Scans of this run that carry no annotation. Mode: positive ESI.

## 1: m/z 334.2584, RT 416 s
mass_to_charge <- c(233.2141, 251.2961, 275.3083, 277.3101, 289.3530, 293.3661, 303.2842, 307.3404, 317.2919, 318.2546)
y <- c(6, 25, 9, 31, 6, 13, 11, 12, 100, 10)

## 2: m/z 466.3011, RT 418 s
mass_to_charge <- c(379.4185, 385.3510, 392.4275, 403.4737, 408.3899, 419.4911, 420.4182, 421.4320, 448.3996, 449.3374)
y <- c(10, 18, 8, 10, 96, 100, 14, 30, 57, 65)

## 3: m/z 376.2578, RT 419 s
mass_to_charge <- c(153.1239, 191.2441, 274.3108, 299.3114, 302.3678, 313.3751, 331.3781, 341.4025, 344.4056, 358.4394)
y <- c(7, 24, 8, 9, 14, 41, 24, 19, 8, 100)

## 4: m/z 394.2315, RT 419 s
mass_to_charge <- c(140.1431, 266.1492, 292.1961, 308.1962, 309.1993, 319.1840, 332.1962, 332.2402, 350.2066)
y <- c(5, 46, 5, 100, 9, 10, 31, 5, 68)

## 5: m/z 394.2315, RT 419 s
mass_to_charge <- c(319.3368, 350.3256, 350.9729, 377.4315)
y <- c(14, 100, 9, 11)

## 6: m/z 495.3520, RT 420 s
mass_to_charge <- c(372.4570, 390.4296, 408.4622, 432.5269, 435.5161, 437.5348, 439.4473, 450.4408, 463.4500, 477.4796)
y <- c(16, 5, 100, 7, 8, 11, 16, 10, 10, 23)

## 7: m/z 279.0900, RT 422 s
mass_to_charge <- c(139.0452, 178.1678, 193.2134, 205.1941, 219.2457, 220.0836, 221.2624, 243.2700, 261.3294, 262.0240)
y <- c(5, 5, 11, 27, 11, 5, 28, 19, 100, 9)

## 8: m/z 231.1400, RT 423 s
mass_to_charge <- c(109.0454, 135.1100, 149.1272, 173.1345, 175.1082, 187.1922, 189.1625, 201.2569, 203.2102, 213.2040)
y <- c(31, 33, 22, 26, 84, 43, 66, 5, 100, 43)

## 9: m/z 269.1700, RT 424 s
mass_to_charge <- c(123.1638, 169.1570, 194.2329, 195.1484, 209.2156, 211.1949, 213.2191, 223.2450, 233.2297, 251.2786)
y <- c(9, 8, 11, 15, 7, 6, 13, 13, 14, 100)

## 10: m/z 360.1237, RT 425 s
mass_to_charge <- c(276.0659, 276.1701, 277.0500, 277.1541, 286.0505, 286.1542, 318.1819, 318.2166, 342.2171, 360.1233)
y <- c(11, 3, 9, 4, 2, 4, 2, 5, 21, 100)

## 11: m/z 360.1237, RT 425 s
mass_to_charge <- c(277.2442, 286.3118, 297.3613, 315.3481, 325.3732, 341.3845, 342.3489, 343.2598)
y <- c(16, 5, 12, 9, 4, 5, 100, 12)

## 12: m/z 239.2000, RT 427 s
mass_to_charge <- c(123.0801, 127.0724, 167.0700, 182.1536, 193.0856, 207.1010, 222.1847, 239.1972)
y <- c(3, 66, 5, 6, 30, 3, 4, 100)

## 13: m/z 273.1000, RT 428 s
mass_to_charge <- c(149.0849, 151.0823, 203.2597, 213.2115, 217.0637, 227.2468, 231.2590, 237.2995, 255.2479, 256.1520)
y <- c(6, 6, 14, 100, 6, 12, 14, 7, 64, 13)

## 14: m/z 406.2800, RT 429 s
mass_to_charge <- c(233.1775, 304.2518, 306.2827, 343.2979, 348.3626, 360.3168, 361.2780, 378.4423, 388.3789, 389.3022)
y <- c(7, 100, 11, 12, 6, 50, 79, 74, 54, 23)

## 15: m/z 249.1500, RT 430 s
mass_to_charge <- c(127.0677, 149.1287, 175.2169, 179.1828, 189.2249, 203.1871, 203.8614, 213.2373, 231.2343, 232.1440)
y <- c(11, 9, 8, 15, 11, 50, 7, 8, 100, 8)

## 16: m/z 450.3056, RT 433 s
mass_to_charge <- c(375.2896, 388.3784, 389.0441, 393.3694, 406.3089, 419.3835, 433.4126, 434.3952)
y <- c(26, 100, 6, 11, 29, 4, 13, 16)

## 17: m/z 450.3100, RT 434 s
mass_to_charge <- c(123.1292, 156.1797, 339.1359, 369.3483, 387.3571, 390.4630, 392.4612, 405.3505, 432.4498, 433.3999)
y <- c(11, 8, 8, 100, 33, 9, 13, 20, 49, 38)

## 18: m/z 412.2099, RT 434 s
mass_to_charge <- c(202.1069, 255.1193, 326.1622, 368.1731, 396.0824)
y <- c(6, 5, 16, 100, 4)

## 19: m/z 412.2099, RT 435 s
mass_to_charge <- c(313.3712, 326.2964, 349.4017, 353.3351, 355.3653, 367.3669, 368.3185, 394.3969, 395.3775, 396.2320)
y <- c(5, 22, 6, 10, 7, 8, 100, 16, 28, 24)

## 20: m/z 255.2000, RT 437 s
mass_to_charge <- c(113.1521, 154.1289, 209.2505, 237.2534, 237.9695)
y <- c(6, 17, 4, 100, 18)

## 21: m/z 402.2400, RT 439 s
mass_to_charge <- c(265.2932, 266.2017, 339.2725, 356.0674, 357.2867, 367.4104, 370.3646, 383.3766, 384.3558, 385.2522)
y <- c(5, 8, 30, 9, 44, 9, 5, 14, 37, 100)

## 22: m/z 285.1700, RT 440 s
mass_to_charge <- c(167.2078, 187.2160, 209.2582, 210.2650, 212.2596, 225.2757, 227.2491, 229.1891, 267.3045, 268.3123)
y <- c(14, 9, 21, 12, 16, 10, 8, 18, 100, 39)

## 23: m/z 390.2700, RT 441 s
mass_to_charge <- c(169.1535, 306.3219, 307.3418, 316.3019, 333.3304, 334.3476, 345.3617, 360.3800, 371.4442, 372.3875)
y <- c(8, 6, 9, 5, 17, 20, 9, 6, 9, 100)

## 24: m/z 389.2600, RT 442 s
mass_to_charge <- c(105.0696, 106.0730, 107.0767, 315.1787, 330.2769, 333.1912, 371.3039, 389.2610)
y <- c(13, 7, 2, 2, 2, 24, 1, 100)

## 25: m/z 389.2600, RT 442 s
mass_to_charge <- c(105.0865, 106.0960, 265.1248, 282.1982, 283.1812, 326.3092, 333.2673, 344.3665, 371.3842, 372.3257)
y <- c(35, 21, 7, 10, 17, 21, 100, 16, 47, 11)

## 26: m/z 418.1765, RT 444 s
mass_to_charge <- c(355.3179, 358.3513, 360.3539, 372.3709, 373.3597, 383.4069, 387.3004, 399.4471, 400.4518, 401.3589)
y <- c(12, 7, 5, 15, 25, 7, 27, 10, 34, 100)

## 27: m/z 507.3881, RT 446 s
mass_to_charge <- c(376.4051, 408.4437, 444.4362, 445.1048, 462.4206)
y <- c(28, 5, 100, 6, 39)

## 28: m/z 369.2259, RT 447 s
mass_to_charge <- c(105.0698, 119.0489, 185.0960, 309.1671, 309.2025, 369.2234)
y <- c(100, 5, 4, 7, 5, 26)

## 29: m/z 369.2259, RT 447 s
mass_to_charge <- c(233.2454, 249.2746, 277.3295, 295.3602, 309.3816, 323.3586, 333.3702, 337.3943, 351.4274, 352.3783)
y <- c(11, 20, 15, 37, 63, 13, 16, 16, 100, 14)

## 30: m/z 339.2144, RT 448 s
mass_to_charge <- c(163.0722, 233.1504, 245.1504, 263.1609, 293.1719, 309.2023, 339.2129)
y <- c(24, 5, 5, 100, 4, 6, 18)

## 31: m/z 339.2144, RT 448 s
mass_to_charge <- c(263.2401, 263.8654, 279.1911, 293.3495, 303.3318, 307.3084, 309.3312, 321.3658)
y <- c(100, 8, 6, 9, 8, 6, 12, 45)

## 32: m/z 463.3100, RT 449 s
mass_to_charge <- c(102.1270, 387.3359, 390.4016, 403.4533, 405.4278, 418.3994, 444.5150, 445.4660, 446.3737, 454.4832)
y <- c(17, 33, 17, 22, 76, 42, 18, 100, 95, 41)

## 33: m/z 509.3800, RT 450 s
mass_to_charge <- c(174.1952, 397.3714, 409.3807, 415.4584, 433.3202, 446.4413, 449.3779, 451.4271, 464.4233, 491.4035)
y <- c(10, 12, 12, 12, 100, 27, 12, 51, 16, 25)

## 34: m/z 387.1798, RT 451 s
mass_to_charge <- c(105.0984, 119.0743, 127.0795, 145.0965, 233.1510, 245.1783, 263.1509, 265.2096, 281.1779, 369.4339)
y <- c(100, 6, 16, 6, 5, 5, 17, 11, 54, 7)

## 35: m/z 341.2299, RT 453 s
mass_to_charge <- c(123.1619, 239.1883, 240.1700, 277.2910, 281.2632, 295.3624, 305.3447, 309.3204, 323.3444, 324.2872)
y <- c(6, 9, 10, 12, 7, 9, 31, 100, 73, 6)

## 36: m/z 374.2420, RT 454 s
mass_to_charge <- c(290.3523, 291.2559, 292.2812, 311.2959, 318.2712, 328.2918, 329.2735, 332.3034, 356.3787, 357.3009)
y <- c(14, 15, 35, 31, 100, 19, 87, 13, 44, 18)

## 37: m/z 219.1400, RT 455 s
mass_to_charge <- c(107.1261, 149.0944, 159.1625, 161.1776, 163.1765, 175.1656, 177.1762, 191.2284, 201.2156, 201.8752)
y <- c(11, 20, 17, 24, 16, 17, 22, 19, 100, 10)

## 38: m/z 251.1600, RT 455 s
mass_to_charge <- c(123.1011, 129.1634, 175.0610, 191.1993, 193.2339, 195.2383, 205.1765, 209.2413, 233.2533, 233.8606)
y <- c(22, 10, 6, 12, 7, 12, 14, 6, 100, 18)

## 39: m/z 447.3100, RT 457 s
mass_to_charge <- c(345.3517, 353.2758, 371.3784, 387.3978, 388.4334, 402.4513, 415.4560, 429.4047, 430.3524, 431.2455)
y <- c(34, 24, 40, 24, 17, 59, 30, 100, 37, 77)

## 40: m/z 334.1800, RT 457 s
mass_to_charge <- c(250.1183, 334.1761)
y <- c(100, 68)

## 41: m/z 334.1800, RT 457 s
mass_to_charge <- c(250.1960, 251.1440, 306.3022, 316.3268)
y <- c(100, 12, 13, 20)

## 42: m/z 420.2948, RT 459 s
mass_to_charge <- c(123.1032, 318.2990, 319.2996, 357.4171, 374.3645, 375.3683, 376.1328, 388.3861, 402.3823, 403.3869)
y <- c(5, 9, 7, 8, 26, 100, 6, 8, 25, 27)

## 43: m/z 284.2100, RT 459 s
mass_to_charge <- c(98.0963, 98.9841, 170.1172, 196.1327, 225.1957, 238.2167, 266.2110, 267.2065, 269.1857, 284.2087)
y <- c(64, 16, 7, 7, 6, 7, 5, 21, 16, 100)

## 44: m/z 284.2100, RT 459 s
mass_to_charge <- c(98.1267, 170.1136, 209.2216, 211.1478, 212.2042, 266.3115, 267.2647, 268.2184, 269.2555)
y <- c(10, 5, 4, 6, 5, 32, 100, 4, 7)

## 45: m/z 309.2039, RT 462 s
mass_to_charge <- c(123.0835, 237.2546, 249.3102, 263.3168, 267.2930, 277.3037, 291.3525, 292.3152)
y <- c(5, 6, 20, 9, 10, 72, 100, 9)

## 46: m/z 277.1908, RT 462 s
mass_to_charge <- c(137.0958, 149.0231, 149.0594, 189.0907, 203.1177, 231.1376, 233.1503, 245.1505, 259.1320, 277.1929)
y <- c(1, 7, 5, 1, 1, 1, 1, 17, 1, 100)

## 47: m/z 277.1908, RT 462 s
mass_to_charge <- c(149.1158, 203.1982, 205.1841, 217.2339, 219.2538, 221.2266, 231.2498, 245.2281, 249.2047, 259.2995)
y <- c(46, 30, 20, 17, 17, 11, 11, 95, 13, 100)

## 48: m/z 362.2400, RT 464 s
mass_to_charge <- c(97.1038, 113.1141, 141.1532, 157.1898, 181.2047, 278.2847, 279.3156, 317.2927, 344.4053, 345.3848)
y <- c(18, 13, 39, 10, 25, 13, 15, 17, 100, 62)

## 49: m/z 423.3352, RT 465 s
mass_to_charge <- c(277.3035, 277.9665, 378.4288, 405.4514, 406.4455)
y <- c(100, 11, 27, 7, 5)

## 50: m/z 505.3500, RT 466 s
mass_to_charge <- c(393.4397, 411.4388, 429.4954, 445.4195, 447.4941, 460.4305, 470.4454, 473.4630, 487.5169, 488.4745)
y <- c(34, 100, 54, 22, 54, 16, 67, 10, 51, 24)

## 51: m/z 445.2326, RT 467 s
mass_to_charge <- c(255.2952, 315.3440, 343.0265, 351.4352, 370.3505, 400.4170, 413.4388, 427.3886, 428.4590, 429.3405)
y <- c(8, 8, 6, 8, 6, 19, 7, 39, 8, 100)

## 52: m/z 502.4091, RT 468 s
mass_to_charge <- c(116.0816, 140.1264, 348.4128, 363.3587, 389.3922, 439.5162, 457.3820, 484.4765, 485.4052, 487.5949)
y <- c(19, 90, 22, 100, 83, 21, 11, 22, 20, 16)

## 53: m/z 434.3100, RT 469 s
mass_to_charge <- c(105.0698, 106.0731, 107.0763, 121.0646, 122.0680, 123.0803, 129.0542, 332.2333, 376.2588, 416.2887)
y <- c(100, 53, 11, 37, 21, 7, 8, 6, 45, 8)

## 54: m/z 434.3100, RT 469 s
mass_to_charge <- c(371.3199, 376.3959, 388.3554, 389.3400, 416.3623, 417.3381)
y <- c(14, 12, 36, 100, 20, 5)

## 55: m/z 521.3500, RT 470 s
mass_to_charge <- c(376.3995, 427.4948, 442.4766, 445.4189, 461.4806, 462.6976, 463.4321, 476.4641, 503.4047, 504.5323)
y <- c(36, 36, 24, 32, 19, 14, 73, 15, 100, 19)

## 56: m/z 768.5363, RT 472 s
mass_to_charge <- c(391.4522, 595.1728, 687.6102, 708.5828, 711.6686, 715.6385, 734.5397, 736.5957, 750.6140, 751.5581)
y <- c(29, 27, 46, 33, 35, 24, 34, 25, 100, 66)

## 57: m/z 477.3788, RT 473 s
mass_to_charge <- c(364.4261, 365.4338, 376.4137, 377.4358, 378.3865, 419.3828, 432.4168, 459.4606, 460.4569)
y <- c(67, 18, 100, 77, 14, 6, 9, 7, 4)

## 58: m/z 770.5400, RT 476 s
mass_to_charge <- c(395.4564, 431.4840, 570.4528, 624.2648, 638.4348, 654.6290, 685.8070, 710.5337, 752.6169, 753.6439)
y <- c(80, 61, 40, 43, 47, 43, 49, 27, 100, 97)

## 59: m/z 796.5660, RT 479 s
mass_to_charge <- c(357.4217, 414.3389, 523.4532, 542.5947, 654.7009, 712.6940, 761.4735, 766.7372, 772.5753, 778.6863)
y <- c(47, 45, 43, 62, 37, 45, 41, 54, 49, 100)

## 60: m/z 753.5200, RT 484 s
mass_to_charge <- c(376.4421, 377.4447)
y <- c(62, 100)

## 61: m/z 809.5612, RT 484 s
mass_to_charge <- c(433.3292, 434.3445, 485.6763, 621.5963, 670.8396, 693.7861, 715.7722, 765.5983, 787.4266, 791.1133)
y <- c(12, 100, 12, 15, 16, 14, 11, 15, 12, 24)

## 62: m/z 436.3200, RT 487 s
mass_to_charge <- c(376.4091, 377.3840, 378.4282, 419.3445)
y <- c(16, 100, 15, 15)

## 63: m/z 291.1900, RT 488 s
mass_to_charge <- c(125.0708, 126.0547, 149.0592, 208.1440, 209.1280, 218.1283, 274.1910)
y <- c(9, 12, 5, 17, 100, 51, 19)

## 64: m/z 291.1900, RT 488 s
mass_to_charge <- c(109.0635, 121.1425, 137.1751, 149.0827, 163.9995, 203.2609, 219.1878, 231.2393, 255.3175, 275.2899)
y <- c(23, 31, 29, 82, 28, 23, 26, 100, 86, 29)

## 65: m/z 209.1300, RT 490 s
mass_to_charge <- c(126.1256, 153.1869, 163.2019, 167.1917, 177.1275, 181.2027, 192.2222)
y <- c(100, 28, 5, 11, 5, 21, 15)

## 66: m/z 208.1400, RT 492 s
mass_to_charge <- c(107.0598, 124.0872, 125.0706, 152.0779, 190.1329, 191.1176, 208.1438)
y <- c(1, 1, 25, 1, 2, 2, 100)

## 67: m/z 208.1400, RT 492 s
mass_to_charge <- c(85.1180, 151.1161, 163.0995, 166.1046, 179.1581)
y <- c(37, 100, 77, 87, 24)

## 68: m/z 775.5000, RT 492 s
mass_to_charge <- c(398.4303, 399.4189, 400.4176)
y <- c(58, 100, 60)

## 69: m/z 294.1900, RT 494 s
mass_to_charge <- c(126.0548, 209.1282, 210.1125, 210.1313, 211.1156, 219.1127, 220.1163, 275.1757, 276.1788, 294.1889)
y <- c(2, 12, 10, 11, 6, 5, 4, 1, 2, 100)

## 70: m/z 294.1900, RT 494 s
mass_to_charge <- c(210.2350, 211.2290, 275.3450, 276.3406, 277.3288)
y <- c(100, 31, 25, 47, 4)

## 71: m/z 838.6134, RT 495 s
mass_to_charge <- c(208.1925, 631.8300, 632.8485, 653.8638, 699.6508, 751.9012, 754.5769, 810.4099, 820.8751, 821.7072)
y <- c(69, 45, 21, 100, 17, 72, 15, 23, 33, 35)

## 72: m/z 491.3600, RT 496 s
mass_to_charge <- c(116.1228, 376.3636, 433.4646)
y <- c(28, 100, 11)

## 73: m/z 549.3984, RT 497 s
mass_to_charge <- c(98.0963, 156.1380, 174.1485, 376.2584)
y <- c(8, 100, 63, 10)

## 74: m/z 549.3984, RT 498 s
mass_to_charge <- c(174.2231, 376.4552, 531.5966)
y <- c(19, 54, 100)

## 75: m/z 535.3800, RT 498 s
mass_to_charge <- c(142.1223, 160.1328, 376.2587)
y <- c(100, 92, 18)

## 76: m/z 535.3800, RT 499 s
mass_to_charge <- c(142.1814, 160.1833, 376.3761, 377.0766, 516.8330, 517.5168)
y <- c(8, 16, 82, 6, 5, 100)

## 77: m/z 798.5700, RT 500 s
mass_to_charge <- c(423.4743, 548.5896, 591.7090, 686.2461, 696.5812, 700.9198, 711.7220, 762.8109, 780.7538, 781.7860)
y <- c(100, 14, 25, 18, 19, 24, 16, 15, 54, 35)

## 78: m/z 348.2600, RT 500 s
mass_to_charge <- c(213.2491, 264.2658, 265.2997, 288.3045, 292.2843, 306.2889, 312.3878, 330.4023, 331.2746, 332.1604)
y <- c(6, 100, 17, 5, 92, 55, 6, 57, 23, 6)

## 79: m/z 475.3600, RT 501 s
mass_to_charge <- c(100.1119, 376.2587, 475.3615)
y <- c(67, 100, 19)

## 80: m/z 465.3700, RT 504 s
mass_to_charge <- c(352.3993, 353.3596, 376.3681, 377.3917, 378.4173, 391.4214, 405.4360, 447.4526)
y <- c(8, 4, 43, 100, 63, 5, 6, 11)

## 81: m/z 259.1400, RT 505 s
mass_to_charge <- c(149.1234, 185.2057, 201.1672, 203.1598, 215.2349, 217.1370, 217.9099, 231.2245, 241.2541)
y <- c(5, 8, 16, 37, 8, 100, 7, 12, 25)

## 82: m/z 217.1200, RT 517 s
mass_to_charge <- c(135.1007, 149.1110, 155.1962, 157.2056, 158.1749, 175.2235, 176.1493, 189.2202, 190.0959, 199.2327)
y <- c(12, 30, 6, 22, 8, 24, 6, 100, 8, 74)

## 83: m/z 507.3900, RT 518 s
mass_to_charge <- c(132.1577, 376.3843, 395.3523, 395.9921, 489.4755)
y <- c(34, 10, 100, 7, 9)

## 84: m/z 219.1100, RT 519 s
mass_to_charge <- c(149.0676, 177.2284, 190.1299, 191.1925, 192.1904, 201.2346)
y <- c(4, 7, 5, 100, 44, 35)

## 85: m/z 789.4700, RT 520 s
mass_to_charge <- c(414.3502, 603.7972, 604.7426, 757.7306, 771.5680, 772.7031)
y <- c(84, 15, 100, 4, 7, 7)

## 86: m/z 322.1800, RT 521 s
mass_to_charge <- c(238.2586, 248.2486, 264.2950, 266.2899, 275.2136, 277.2854, 285.2473, 303.3126, 304.3423, 305.2618)
y <- c(20, 22, 19, 73, 14, 23, 21, 64, 100, 25)

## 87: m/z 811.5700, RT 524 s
mass_to_charge <- c(208.1102, 436.4114, 626.8380, 723.7487, 724.7025, 751.7695, 779.7812, 792.0718, 793.6451, 794.5100)
y <- c(100, 58, 70, 45, 65, 37, 54, 39, 59, 50)

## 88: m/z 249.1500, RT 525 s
mass_to_charge <- c(127.1528, 135.1227, 149.1752, 167.1634, 189.2169, 203.2341, 207.2100, 217.2773, 231.2717, 231.9001)
y <- c(100, 5, 20, 5, 10, 7, 6, 8, 48, 6)

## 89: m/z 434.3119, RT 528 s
mass_to_charge <- c(123.1291, 332.3534, 335.1299, 353.2908, 377.3733, 388.4274, 389.4032, 415.7296, 416.4979, 417.4367)
y <- c(11, 18, 23, 15, 36, 12, 21, 35, 100, 38)

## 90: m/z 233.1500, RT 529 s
mass_to_charge <- c(135.1401, 149.1576, 161.1825, 173.1426, 175.2241, 191.2179, 205.2045, 215.2478, 216.0452)
y <- c(44, 36, 4, 6, 8, 6, 15, 100, 7)

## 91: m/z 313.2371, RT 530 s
mass_to_charge <- c(99.0792, 171.1480, 191.1812, 225.2502, 249.3086, 267.3140, 277.3463, 283.2821, 295.3136, 296.2793)
y <- c(23, 11, 13, 24, 7, 25, 11, 11, 100, 7)

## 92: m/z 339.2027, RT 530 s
mass_to_charge <- c(137.0698, 151.1989, 279.3019, 281.3393, 282.3541, 283.2805, 293.3484, 294.2937, 303.3787, 322.3806)
y <- c(14, 15, 51, 56, 15, 75, 88, 24, 59, 100)

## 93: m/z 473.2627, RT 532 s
mass_to_charge <- c(374.3277, 409.3751, 410.4044, 413.3170, 417.3461, 426.4679, 427.4231, 454.4178, 455.4159, 456.3820)
y <- c(100, 27, 20, 24, 43, 19, 20, 42, 91, 29)

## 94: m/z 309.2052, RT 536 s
mass_to_charge <- c(195.1761, 195.7770, 207.1559, 235.2196, 237.1587, 251.3030, 253.2749, 277.3258, 281.2838, 291.3611)
y <- c(100, 14, 15, 11, 11, 7, 10, 6, 5, 71)

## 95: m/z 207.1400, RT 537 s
mass_to_charge <- c(123.0761, 147.1901, 149.1889, 150.1699, 151.1278, 165.1065, 189.2438)
y <- c(11, 4, 27, 5, 21, 18, 100)

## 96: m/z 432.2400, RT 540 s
mass_to_charge <- c(267.2088, 369.3708, 372.3302, 374.3318, 386.4572, 387.3531, 400.4618, 414.3662, 415.3406, 417.4821)
y <- c(7, 30, 7, 23, 7, 29, 7, 70, 100, 7)

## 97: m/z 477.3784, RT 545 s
mass_to_charge <- c(209.1656, 364.3984, 376.3873, 377.3937, 390.4302, 419.4714, 432.3728, 458.5009, 459.4545, 460.4109)
y <- c(100, 34, 90, 66, 62, 21, 31, 20, 51, 22)

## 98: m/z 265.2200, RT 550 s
mass_to_charge <- c(109.1202, 123.1260, 127.1377, 149.1650, 151.1711, 187.2293, 189.2230, 207.2361, 229.2624, 247.3054)
y <- c(10, 35, 19, 10, 26, 10, 27, 11, 30, 100)

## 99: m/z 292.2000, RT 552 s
mass_to_charge <- c(149.0955, 150.1581, 218.2253, 233.2620, 246.3126, 251.1477, 260.3232, 273.2910, 274.3062, 275.2327)
y <- c(18, 10, 15, 9, 20, 30, 18, 17, 100, 33)

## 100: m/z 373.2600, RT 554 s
mass_to_charge <- c(289.3327, 291.3273, 310.3470, 313.3074, 317.2392, 328.3155, 337.3255, 356.3174, 357.1398, 359.4215)
y <- c(9, 16, 13, 14, 34, 16, 12, 100, 10, 20)

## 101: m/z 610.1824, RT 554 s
mass_to_charge <- c(149.0447, 221.0839, 239.0945, 281.0506, 285.0092, 299.0613, 355.0693, 400.9844, 415.0359, 418.9948)
y <- c(16, 25, 17, 11, 29, 21, 100, 9, 10, 9)

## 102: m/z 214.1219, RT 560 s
mass_to_charge <- c(98.1019, 141.1693, 158.0588, 158.8244, 172.2123, 185.1705, 196.2367, 197.2369)
y <- c(9, 11, 38, 6, 4, 6, 100, 35)

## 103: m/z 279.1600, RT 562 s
mass_to_charge <- c(149.0839, 195.2475, 205.1455, 219.2112, 221.2481, 223.2039, 233.2520, 243.2307, 260.3086, 261.2744)
y <- c(10, 6, 38, 15, 14, 9, 18, 12, 11, 100)

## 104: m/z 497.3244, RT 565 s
mass_to_charge <- c(116.1066, 140.1435, 140.8288, 195.0977, 384.2411, 384.2726, 407.4367, 410.0162, 410.2195, 440.2087)
y <- c(5, 6, 4, 6, 5, 9, 4, 4, 100, 6)

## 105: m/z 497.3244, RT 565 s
mass_to_charge <- c(410.3810, 411.4522, 423.4968, 437.4046, 439.4373, 440.4250, 452.4211, 465.5336, 479.4897, 480.4522)
y <- c(100, 9, 9, 13, 21, 8, 11, 10, 47, 15)

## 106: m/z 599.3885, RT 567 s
mass_to_charge <- c(210.2111, 216.1639, 298.2941, 302.3607, 385.3952, 416.3405, 467.4975, 539.4786, 567.5527, 581.4968)
y <- c(64, 36, 100, 26, 92, 49, 68, 12, 10, 15)

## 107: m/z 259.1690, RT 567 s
mass_to_charge <- c(135.0801, 137.0958, 149.0594, 189.0907, 189.1270, 201.1270, 203.1063, 215.1427, 217.1582, 241.1582)
y <- c(45, 31, 100, 27, 43, 35, 77, 50, 63, 37)

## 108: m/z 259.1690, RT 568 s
mass_to_charge <- c(93.1044, 137.1387, 149.1131, 185.1328, 201.1931, 203.1827, 215.2493, 217.2518, 231.1824, 241.2842)
y <- c(22, 100, 33, 22, 28, 54, 86, 92, 23, 90)

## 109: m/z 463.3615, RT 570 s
mass_to_charge <- c(376.4422, 387.3698, 390.4366, 403.2615, 405.4739, 417.4150, 418.4172, 444.4953, 445.4590, 446.3903)
y <- c(97, 10, 29, 22, 17, 20, 49, 9, 71, 100)

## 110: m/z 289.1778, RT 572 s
mass_to_charge <- c(109.1009, 121.1008, 135.0799, 149.0593, 171.1121, 187.1111, 229.1578, 243.1739, 271.1315, 271.1678)
y <- c(12, 13, 18, 100, 17, 15, 16, 15, 16, 17)

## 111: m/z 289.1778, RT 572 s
mass_to_charge <- c(149.1152, 167.2140, 229.2458, 231.2800, 233.2261, 243.2640, 247.2562, 261.2841, 271.2838, 271.8984)
y <- c(18, 9, 13, 10, 10, 12, 9, 13, 100, 13)

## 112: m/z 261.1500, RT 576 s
mass_to_charge <- c(115.0803, 149.1817, 163.2103, 177.2143, 191.1800, 201.2126, 203.2454, 205.2030, 217.2711, 233.2436)
y <- c(25, 46, 29, 20, 19, 31, 95, 55, 31, 100)

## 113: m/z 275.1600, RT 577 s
mass_to_charge <- c(125.1365, 149.1178, 153.1570, 215.2289, 217.2549, 219.2192, 229.2096, 233.2593, 247.2710, 257.3051)
y <- c(5, 10, 100, 8, 6, 14, 9, 7, 12, 49)

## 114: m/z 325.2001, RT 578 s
mass_to_charge <- c(123.1145, 127.1331, 137.1106, 179.0294, 251.2689, 265.3298, 269.1057, 289.3013, 306.2969, 307.3646)
y <- c(20, 9, 18, 7, 15, 12, 7, 11, 8, 100)

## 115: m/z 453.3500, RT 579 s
mass_to_charge <- c(138.1275, 140.1067, 156.1379, 195.1376, 199.1436, 210.1847, 217.1543, 393.2740)
y <- c(12, 30, 5, 8, 7, 5, 25, 100)

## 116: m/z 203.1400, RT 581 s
mass_to_charge <- c(81.1035, 119.1378, 143.1378, 147.1219, 159.1881, 161.1613, 162.0779, 169.0858, 175.2229, 185.2285)
y <- c(14, 9, 45, 37, 7, 75, 9, 5, 52, 100)

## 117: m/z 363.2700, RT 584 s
mass_to_charge <- c(149.0907, 163.2078, 209.9963, 247.2190, 279.3108, 293.3175, 307.3596, 331.3506, 345.4294, 346.3771)
y <- c(10, 17, 17, 27, 8, 9, 22, 9, 100, 25)

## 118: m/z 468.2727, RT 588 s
mass_to_charge <- c(168.1074, 169.2096, 405.3914, 407.4612, 408.4319, 410.4021, 422.4998, 423.4487, 450.4791, 451.5233)
y <- c(77, 21, 32, 23, 41, 43, 30, 61, 100, 45)

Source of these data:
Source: Homo sapiens
MS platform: LTQ Orbitrap Velos
Time: 12 h
Treatment: icMERS-CoV infection
Method: lipidomics LC-MS/MS positive mode, HSS T3 column, LTQ Orbitrap Velos
Material: primary human airway epithelial cells
Project: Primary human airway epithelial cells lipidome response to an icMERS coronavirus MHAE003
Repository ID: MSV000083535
